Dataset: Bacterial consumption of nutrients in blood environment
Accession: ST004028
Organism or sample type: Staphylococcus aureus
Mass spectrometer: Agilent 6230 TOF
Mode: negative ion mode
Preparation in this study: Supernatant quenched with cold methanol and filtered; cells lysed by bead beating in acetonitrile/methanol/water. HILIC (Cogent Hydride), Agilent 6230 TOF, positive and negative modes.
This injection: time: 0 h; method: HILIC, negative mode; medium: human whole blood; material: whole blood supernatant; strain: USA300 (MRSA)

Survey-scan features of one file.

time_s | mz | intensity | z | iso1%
714 | 66.000 | 6.9e3 | - | -
714 | 197.026 | 6.9e3 | - | -
714 | 219.964 | 6.6e3 | - | -
714 | 605.430 | 6.1e3 | - | -
715 | 291.202 | 3.6e4 | 1 | 20
715 | 203.055 | 3.4e4 | - | -
715 | 145.044 | 3.3e4 | - | -
715 | 191.102 | 2.8e4 | - | -
715 | 274.948 | 2.2e4 | - | -
715 | 417.047 | 1.9e4 | - | -
715 | 159.064 | 1.8e4 | - | -
715 | 288.951 | 1.5e4 | - | -
715 | 256.955 | 1.4e4 | - | -
715 | 205.050 | 1.4e4 | - | -
715 | 243.081 | 1.3e4 | - | -
715 | 433.020 | 1.1e4 | - | -
715 | 501.008 | 1.1e4 | - | -
715 | 296.977 | 1.0e4 | - | -
715 | 301.072 | 1.0e4 | - | -
715 | 303.069 | 8.4e3 | - | -
715 | 553.015 | 8.3e3 | - | -
715 | 568.996 | 7.5e3 | - | -
715 | 246.053 | 7.1e3 | - | -
715 | 203.967 | 7.0e3 | - | -
715 | 348.903 | 6.9e3 | - | -
715 | 585.131 | 6.9e3 | - | -
715 | 490.979 | 6.2e3 | - | -
715 | 475.006 | 6.1e3 | - | -
716 | 237.087 | 2.9e4 | 1 | 20
716 | 172.951 | 2.0e4 | - | -
716 | 145.976 | 1.8e4 | - | -
716 | 339.221 | 1.7e4 | - | -
716 | 90.132 | 1.7e4 | - | -
716 | 365.036 | 1.4e4 | - | -
716 | 226.045 | 1.2e4 | - | -
716 | 485.032 | 1.2e4 | - | -
716 | 178.947 | 8.6e3 | - | -
716 | 271.039 | 8.5e3 | - | -
716 | 553.021 | 7.8e3 | - | -
716 | 177.066 | 7.0e3 | - | -
717 | 120.038 | 3.6e4 | - | -
717 | 215.021 | 2.6e4 | - | -
717 | 286.952 | 2.0e4 | - | -
717 | 267.144 | 1.3e4 | - | -
717 | 217.023 | 9.8e3 | - | -
717 | 479.016 | 6.4e3 | - | -
718 | 255.107 | 2.4e4 | - | -
718 | 318.116 | 2.2e4 | - | -
718 | 124.990 | 1.5e4 | - | -
718 | 295.045 | 1.2e4 | - | -
718 | 275.044 | 9.5e3 | - | -
718 | 270.055 | 8.1e3 | - | -
718 | 92.927 | 7.5e3 | - | -
718 | 411.030 | 7.3e3 | - | -
718 | 266.980 | 6.6e3 | - | -
718 | 390.883 | 6.6e3 | - | -
718 | 152.989 | 6.2e3 | - | -
719 | 325.183 | 3.5e4 | 1 | 27
719 | 293.048 | 1.3e4 | - | -
719 | 157.009 | 1.3e4 | - | -
719 | 222.956 | 1.2e4 | - | -
719 | 225.095 | 8.8e3 | - | -
719 | 1038.008 | 7.9e3 | - | -
719 | 327.067 | 7.4e3 | - | -
719 | 111.006 | 7.3e3 | - | -
720 | 182.030 | 3.7e4 | - | -
720 | 135.970 | 3.4e4 | - | -
720 | 297.151 | 1.7e4 | - | -
720 | 326.909 | 8.3e3 | - | -
720 | 162.947 | 7.3e3 | - | -
721 | 159.977 | 3.9e4 | - | -
721 | 155.006 | 3.8e4 | - | -
721 | 153.973 | 2.2e4 | - | -
721 | 134.948 | 1.9e4 | - | -
721 | 290.944 | 1.4e4 | - | -
721 | 394.893 | 8.6e3 | - | -
721 | 517.256 | 8.1e3 | - | -
722 | 103.976 | 2.5e4 | - | -
722 | 258.922 | 1.3e4 | - | -
722 | 240.094 | 9.5e3 | - | -
722 | 514.890 | 6.8e3 | - | -
723 | 119.946 | 3.6e4 | - | -
723 | 172.941 | 2.1e4 | - | -
723 | 294.950 | 1.3e4 | - | -
723 | 121.943 | 1.3e4 | - | -
723 | 330.922 | 9.8e3 | - | -
723 | 522.321 | 7.8e3 | - | -
723 | 150.946 | 7.6e3 | - | -
723 | 318.916 | 6.7e3 | - | -
724 | 495.303 | 1.6e4 | 1 | 35
724 | 1021.638 | 1.0e4 | - | -
724 | 238.942 | 9.4e3 | - | -
724 | 414.885 | 7.2e3 | - | -
724 | 508.868 | 6.8e3 | - | -
724 | 524.845 | 6.1e3 | - | -
725 | 334.917 | 7.2e3 | - | -
725 | 528.862 | 6.5e3 | - | -
725 | 638.830 | 6.2e3 | - | -
726 | 164.835 | 3.6e4 | - | -
726 | 231.951 | 7.4e3 | - | -
726 | 456.861 | 6.4e3 | - | -
727 | 126.880 | 2.4e4 | - | -
727 | 169.873 | 1.5e4 | - | -
727 | 128.877 | 1.5e4 | - | -
727 | 179.902 | 1.2e4 | - | -
727 | 187.860 | 9.3e3 | - | -
727 | 340.940 | 7.9e3 | - | -
727 | 238.858 | 7.5e3 | - | -
727 | 470.901 | 7.3e3 | - | -
728 | 272.957 | 3.3e4 | - | -
728 | 273.958 | 1.1e4 | - | -
728 | 192.926 | 1.0e4 | - | -
728 | 189.930 | 9.5e3 | - | -
728 | 450.847 | 6.8e3 | - | -
728 | 296.881 | 6.7e3 | - | -
728 | 319.888 | 6.2e3 | - | -
729 | 356.921 | 2.2e4 | - | -
729 | 402.913 | 1.6e4 | - | -
729 | 294.884 | 1.1e4 | - | -
729 | 419.895 | 1.1e4 | - | -
729 | 420.893 | 1.0e4 | - | -
729 | 192.923 | 9.8e3 | - | -
729 | 668.796 | 6.2e3 | - | -
730 | 554.857 | 8.5e3 | - | -
730 | 195.854 | 7.1e3 | - | -
730 | 438.863 | 6.5e3 | - | -
730 | 191.943 | 6.2e3 | - | -
731 | 190.889 | 1.7e4 | - | -
731 | 522.851 | 1.2e4 | - | -
732 | 502.858 | 2.6e4 | - | -
732 | 460.878 | 9.8e3 | - | -
733 | 486.879 | 2.0e4 | 1 | 29
733 | 616.836 | 1.4e4 | - | -
733 | 506.863 | 6.6e3 | - | -
733 | 339.203 | 6.5e3 | - | -
733 | 357.924 | 6.2e3 | - | -
734 | 160.975 | 2.4e4 | - | -
734 | 278.909 | 1.1e4 | - | -
734 | 176.957 | 1.1e4 | - | -
734 | 622.812 | 6.7e3 | - | -
734 | 636.816 | 6.5e3 | 1 | 51
735 | 590.835 | 9.7e3 | - | -
735 | 175.827 | 9.2e3 | - | -
735 | 237.088 | 6.3e3 | - | -
736 | 262.933 | 1.3e4 | - | -
736 | 392.893 | 1.3e4 | - | -
736 | 532.870 | 8.8e3 | - | -
736 | 403.917 | 6.5e3 | - | -
737 | 132.937 | 1.4e4 | - | -
737 | 720.791 | 7.9e3 | - | -
738 | 284.931 | 2.1e4 | - | -
738 | 636.825 | 6.4e3 | - | -
739 | 418.892 | 4.2e4 | - | -
739 | 258.936 | 1.5e4 | - | -
739 | 656.879 | 1.3e4 | - | -
739 | 1022.622 | 9.4e3 | - | -
739 | 216.952 | 6.5e3 | - | -
739 | 330.916 | 6.3e3 | - | -
740 | 678.807 | 7.5e3 | - | -
740 | 746.790 | 6.2e3 | - | -
741 | 240.953 | 1.5e4 | - | -
741 | 408.873 | 1.3e4 | - | -
741 | 606.817 | 1.3e4 | - | -
741 | 476.859 | 1.1e4 | - | -
741 | 549.849 | 7.0e3 | - | -
742 | 564.829 | 2.2e4 | 1 | 19
742 | 538.831 | 1.3e4 | - | -
742 | 694.788 | 1.0e4 | 1 | 35
742 | 294.944 | 6.9e3 | - | -
742 | 762.772 | 6.4e3 | - | -
743 | 248.850 | 2.3e4 | - | -
743 | 186.854 | 1.1e4 | - | -
743 | 668.791 | 9.5e3 | - | -
744 | 190.891 | 3.8e4 | - | -
744 | 192.889 | 2.4e4 | - | -
744 | 246.851 | 1.9e4 | - | -
744 | 146.901 | 1.2e4 | - | -
744 | 198.922 | 1.1e4 | - | -
744 | 652.808 | 8.8e3 | - | -
744 | 328.880 | 8.5e3 | - | -
744 | 736.775 | 7.8e3 | - | -
744 | 326.755 | 7.7e3 | - | -
744 | 700.801 | 7.3e3 | - | -
744 | 302.875 | 7.0e3 | - | -
744 | 200.918 | 6.8e3 | - | -
744 | 252.844 | 6.6e3 | - | -
744 | 328.754 | 6.4e3 | - | -
744 | 438.870 | 6.2e3 | - | -
745 | 140.866 | 3.1e4 | - | -
745 | 548.850 | 1.8e4 | - | -
745 | 148.897 | 1.1e4 | - | -
745 | 256.883 | 1.0e4 | - | -
745 | 574.332 | 9.6e3 | 1 | 34
745 | 648.798 | 7.5e3 | - | -
745 | 460.873 | 7.4e3 | - | -
745 | 324.758 | 7.4e3 | - | -
745 | 100.913 | 7.2e3 | - | -
746 | 250.847 | 1.8e4 | - | -
746 | 632.816 | 1.6e4 | - | -
747 | 1021.619 | 1.1e4 | - | -
747 | 320.883 | 7.5e3 | - | -
747 | 302.879 | 6.6e3 | - | -
748 | 334.914 | 8.4e3 | - | -
748 | 358.917 | 6.6e3 | - | -
749 | 658.823 | 6.2e3 | - | -
752 | 258.936 | 1.7e4 | - | -
752 | 308.929 | 1.6e4 | - | -
752 | 334.918 | 8.3e3 | - | -
753 | 278.916 | 9.0e3 | - | -
753 | 234.946 | 7.5e3 | - | -
754 | 330.915 | 7.0e3 | - | -
755 | 570.844 | 1.2e4 | - | -
755 | 90.131 | 1.0e4 | - | -
756 | 1037.990 | 9.4e3 | - | -
756 | 388.883 | 8.8e3 | - | -
757 | 372.900 | 3.9e4 | - | -
757 | 136.986 | 1.3e4 | - | -
757 | 518.840 | 7.3e3 | - | -
757 | 516.848 | 6.9e3 | - | -
759 | 674.801 | 8.1e3 | - | -
759 | 340.930 | 6.6e3 | - | -
760 | 542.848 | 6.3e3 | - | -
761 | 171.832 | 6.8e3 | - | -
761 | 396.910 | 6.6e3 | - | -
762 | 412.892 | 1.1e4 | - | -
763 | 110.984 | 2.1e4 | - | -
763 | 386.896 | 1.3e4 | - | -
763 | 350.922 | 1.1e4 | - | -
763 | 388.891 | 9.4e3 | - | -
763 | 262.945 | 8.7e3 | - | -
763 | 257.951 | 8.4e3 | - | -
763 | 480.872 | 6.6e3 | - | -
764 | 231.955 | 3.1e4 | - | -
764 | 190.948 | 1.7e4 | - | -
764 | 440.884 | 1.3e4 | - | -
764 | 638.823 | 7.5e3 | - | -
764 | 612.828 | 7.3e3 | - | -
765 | 1038.004 | 7.7e3 | - | -
766 | 202.962 | 1.5e4 | - | -
766 | 132.920 | 8.4e3 | - | -
766 | 424.896 | 8.0e3 | - | -
767 | 189.959 | 1.0e4 | - | -
767 | 508.865 | 7.3e3 | - | -
767 | 586.824 | 7.0e3 | - | -
767 | 196.958 | 6.6e3 | - | -
767 | 554.847 | 6.4e3 | - | -
768 | 258.940 | 1.8e4 | - | -
768 | 186.964 | 1.2e4 | - | -
768 | 184.948 | 1.0e4 | - | -
768 | 378.139 | 9.5e3 | - | -
768 | 168.957 | 9.4e3 | - | -
768 | 283.935 | 8.5e3 | - | -
768 | 444.869 | 7.1e3 | - | -
768 | 550.850 | 7.1e3 | - | -
768 | 382.896 | 6.7e3 | - | -
768 | 454.876 | 6.4e3 | - | -
768 | 352.917 | 6.4e3 | - | -
769 | 220.963 | 2.0e4 | - | -
769 | 308.934 | 1.8e4 | - | -
769 | 281.937 | 1.4e4 | - | -
769 | 205.957 | 1.2e4 | - | -
769 | 268.938 | 1.1e4 | - | -
769 | 388.897 | 1.1e4 | - | -
769 | 346.905 | 1.1e4 | - | -
769 | 362.917 | 9.0e3 | - | -
769 | 396.902 | 7.3e3 | - | -
769 | 344.916 | 6.2e3 | - | -
770 | 190.954 | 2.1e4 | - | -
770 | 276.943 | 9.0e3 | - | -
770 | 528.850 | 6.5e3 | - | -
771 | 402.894 | 9.5e3 | - | -
772 | 292.937 | 2.2e4 | - | -
772 | 248.854 | 8.5e3 | - | -
772 | 612.819 | 7.1e3 | - | -
772 | 370.913 | 6.3e3 | - | -
772 | 278.948 | 6.2e3 | - | -
773 | 306.935 | 3.2e4 | 1 | 17
773 | 294.928 | 7.9e3 | - | -
774 | 486.867 | 1.1e4 | - | -
774 | 544.843 | 9.8e3 | - | -
774 | 246.941 | 7.4e3 | - | -
774 | 408.882 | 7.2e3 | - | -
775 | 418.884 | 1.4e4 | - | -
775 | 428.877 | 6.2e3 | - | -
776 | 360.913 | 9.3e3 | - | -
776 | 257.953 | 7.6e3 | - | -
777 | 164.835 | 1.5e4 | - | -
777 | 171.835 | 1.0e4 | - | -
777 | 400.903 | 9.5e3 | - | -
777 | 291.942 | 9.2e3 | - | -
777 | 296.935 | 6.8e3 | - | -
779 | 358.920 | 1.0e4 | - | -
780 | 239.943 | 8.6e3 | - | -
781 | 324.927 | 1.8e4 | - | -
781 | 176.958 | 1.1e4 | - | -
781 | 392.894 | 8.9e3 | - | -
781 | 412.890 | 7.8e3 | - | -
782 | 314.925 | 3.5e4 | 1 | 20
782 | 250.946 | 3.3e4 | - | -
782 | 334.918 | 2.1e4 | - | -
782 | 162.961 | 1.7e4 | - | -
782 | 340.925 | 1.5e4 | 1 | 22
782 | 220.959 | 1.4e4 | - | -
782 | 223.950 | 9.8e3 | - | -
782 | 362.907 | 9.1e3 | - | -
783 | 326.919 | 1.1e4 | - | -
783 | 410.891 | 9.3e3 | - | -
783 | 299.933 | 9.2e3 | - | -
783 | 153.973 | 8.0e3 | - | -
784 | 224.944 | 1.8e4 | - | -
785 | 316.929 | 3.0e4 | 1 | 15
785 | 300.923 | 2.6e4 | - | -
785 | 318.920 | 1.2e4 | - | -
785 | 63.983 | 8.3e3 | - | -
785 | 376.904 | 8.1e3 | - | -
786 | 418.877 | 6.9e3 | - | -
786 | 416.897 | 6.8e3 | - | -
786 | 246.942 | 6.2e3 | - | -
786 | 116.927 | 6.1e3 | - | -
787 | 144.923 | 2.9e4 | - | -
787 | 362.913 | 9.1e3 | - | -
787 | 408.890 | 8.0e3 | - | -
787 | 398.895 | 7.3e3 | - | -
787 | 294.934 | 7.2e3 | - | -
788 | 232.944 | 2.0e4 | - | -
788 | 236.969 | 7.7e3 | - | -
788 | 175.968 | 6.6e3 | - | -
788 | 374.911 | 6.5e3 | - | -
788 | 382.901 | 6.3e3 | - | -
789 | 194.970 | 1.5e4 | - | -
789 | 1022.598 | 9.2e3 | - | -
789 | 302.919 | 8.4e3 | - | -
789 | 474.861 | 6.7e3 | - | -
789 | 366.918 | 6.3e3 | - | -
790 | 137.002 | 1.1e4 | - | -
790 | 326.915 | 9.6e3 | - | -
791 | 212.964 | 2.1e4 | - | -
791 | 374.907 | 6.6e3 | - | -
791 | 331.919 | 6.3e3 | - | -
793 | 176.956 | 1.1e4 | - | -
794 | 111.863 | 1.3e4 | - | -
794 | 111.000 | 6.6e3 | - | -
795 | 388.886 | 8.4e3 | - | -
795 | 436.877 | 6.2e3 | - | -
796 | 350.920 | 6.7e3 | - | -
797 | 362.919 | 9.3e3 | - | -
798 | 90.129 | 1.7e4 | - | -
799 | 656.873 | 9.2e3 | - | -
800 | 416.901 | 7.6e3 | - | -
801 | 476.857 | 6.6e3 | - | -
802 | 324.922 | 8.4e3 | - | -
803 | 136.865 | 7.7e3 | - | -
803 | 262.925 | 7.7e3 | - | -
804 | 178.955 | 1.6e4 | - | -
804 | 374.905 | 6.7e3 | - | -
807 | 216.948 | 1.0e4 | - | -
808 | 1038.002 | 9.5e3 | - | -
808 | 156.007 | 6.2e3 | - | -
809 | 94.011 | 6.5e3 | - | -
810 | 356.915 | 1.1e4 | - | -
810 | 482.867 | 9.0e3 | - | -
810 | 550.843 | 6.2e3 | - | -
812 | 232.929 | 1.4e4 | - | -
814 | 196.949 | 1.0e4 | - | -
815 | 220.959 | 1.2e4 | - | -
815 | 362.921 | 7.7e3 | - | -
815 | 446.891 | 6.7e3 | - | -
817 | 408.895 | 7.6e3 | - | -
819 | 175.968 | 7.6e3 | - | -
820 | 300.913 | 1.4e4 | - | -
820 | 206.962 | 8.0e3 | - | -
820 | 388.884 | 7.6e3 | - | -
821 | 194.964 | 1.9e4 | - | -
821 | 213.017 | 9.0e3 | - | -
822 | 232.927 | 1.5e4 | - | -
822 | 316.936 | 1.3e4 | - | -
824 | 255.957 | 8.4e3 | - | -
824 | 408.897 | 6.7e3 | - | -
825 | 324.922 | 7.8e3 | - | -
826 | 340.923 | 8.7e3 | - | -
826 | 420.897 | 6.3e3 | - | -
828 | 283.005 | 1.3e4 | - | -
828 | 514.864 | 6.4e3 | - | -
829 | 90.130 | 1.8e4 | - | -
829 | 137.005 | 1.1e4 | - | -
832 | 192.938 | 2.6e4 | - | -
832 | 211.969 | 1.3e4 | - | -
832 | 258.925 | 7.4e3 | - | -
832 | 206.966 | 6.2e3 | - | -
833 | 186.971 | 6.7e3 | - | -
834 | 1065.926 | 7.9e3 | 1 | 50
836 | 416.903 | 6.4e3 | - | -
837 | 959.990 | 7.7e3 | - | -
837 | 308.926 | 7.3e3 | - | -
837 | 466.872 | 6.3e3 | - | -
838 | 213.019 | 8.6e3 | - | -
840 | 209.972 | 1.8e4 | - | -
840 | 400.898 | 6.8e3 | - | -
843 | 524.841 | 6.5e3 | - | -
844 | 176.951 | 1.8e4 | - | -
